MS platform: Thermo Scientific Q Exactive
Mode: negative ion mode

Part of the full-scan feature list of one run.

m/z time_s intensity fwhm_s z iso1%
181.054 752 8.7e4 46 - -
370.935 752 7.4e4 11 - -
107.045 752 5.2e4 18 - -
380.147 752 5.0e4 8 - -
89.992 752 4.6e4 8 - -
146.082 752 4.2e4 13 - -
89.016 752 4.0e4 6 - -
221.159 753 3.7e5 7 - -
183.060 753 3.2e5 17 - -
262.123 753 1.3e5 11 - -
223.157 753 1.3e5 7 - -
247.948 753 1.1e5 14 - -
248.198 753 1.1e5 10 - -
379.383 753 1.0e5 8 - -
116.112 753 8.1e4 13 - -
147.039 753 7.0e4 59 - -
196.025 753 5.9e4 7 - -
141.071 753 5.8e4 10 - -
116.035 753 5.8e4 23 - -
130.135 753 5.5e4 14 - -
136.040 753 5.4e4 96 - -
395.105 753 5.1e4 7 - -
106.022 753 4.5e4 20 - -
119.009 753 4.3e4 19 - -
165.019 755 4.6e5 10 - -
393.142 755 1.6e5 36 - -
168.041 755 1.3e5 17 - -
322.144 755 1.2e5 8 - -
134.036 755 8.3e4 51 - -
106.041 755 5.8e4 32 - -
400.155 755 5.1e4 13 - -
213.186 755 4.9e4 51 - -
163.040 755 4.8e4 14 - -
262.069 755 4.7e4 29 - -
241.217 755 4.3e4 8 - -
120.987 755 4.0e4 22 - -
244.113 756 4.3e5 23 - -
72.993 756 3.2e5 20 - -
197.040 756 1.8e5 18 - -
298.100 756 1.0e5 10 - -
145.030 756 9.2e4 19 - -
165.050 756 7.9e4 46 - -
475.133 756 5.3e4 11 - -
409.103 756 4.6e4 13 - -
128.004 756 4.4e4 34 - -
289.050 758 1.3e5 14 - -
132.868 758 1.3e5 36 - -
196.073 758 6.0e4 142 - -
377.130 758 5.9e4 13 - -
158.033 758 5.1e4 18 - -
183.005 758 4.7e4 91 - -
211.000 758 3.9e4 25 - -
245.043 760 3.0e5 10 - -
184.997 760 2.5e5 9 - -
185.157 760 2.1e5 4 - -
345.132 760 4.1e4 9 - -
116.972 762 1.6e5 48 - -
285.001 762 1.1e5 16 - -
346.116 762 7.3e4 9 - -
236.045 762 6.2e4 20 - -
392.141 762 5.7e4 11 - -
234.048 763 2.0e5 20 - -
135.971 763 1.8e5 93 - -
221.104 763 5.0e4 26 - -
186.103 765 2.7e5 52 1 12
219.037 765 9.4e4 27 - -
173.082 765 4.3e4 17 - -
261.067 766 3.1e5 20 - -
102.056 766 9.5e4 22 - -
233.053 766 4.1e4 20 - -
246.056 768 1.0e5 44 - -
118.969 768 5.9e4 48 - -
112.985 769 1.2e5 138 - -
122.025 771 4.0e4 41 - -
119.947 775 7.9e4 42 - -
140.964 776 7.5e4 15 - -
359.125 784 3.0e5 13 1 16
381.107 784 4.0e4 13 - -
197.054 785 1.3e5 9 - -
97.041 785 1.1e5 9 - -
200.029 785 9.5e4 9 - -
301.135 785 9.2e4 7 - -
173.957 788 4.9e4 40 - -
80.917 788 4.3e4 91 - -
145.014 790 2.7e5 15 - -
357.109 791 1.7e5 10 1 19
286.974 791 5.3e4 31 - -
159.066 791 4.2e4 91 - -
99.006 793 3.3e5 79 - -
141.070 793 1.0e5 32 - -
143.021 793 7.5e4 87 - -
220.996 793 5.6e4 62 - -
115.004 794 2.2e5 9 - -
223.020 794 1.8e5 52 - -
143.991 794 1.8e5 37 - -
299.006 794 1.6e5 18 1 10
246.981 794 1.5e5 31 - -
313.931 794 1.0e5 59 - -
101.981 794 5.1e4 31 - -
365.032 794 5.1e4 13 - -
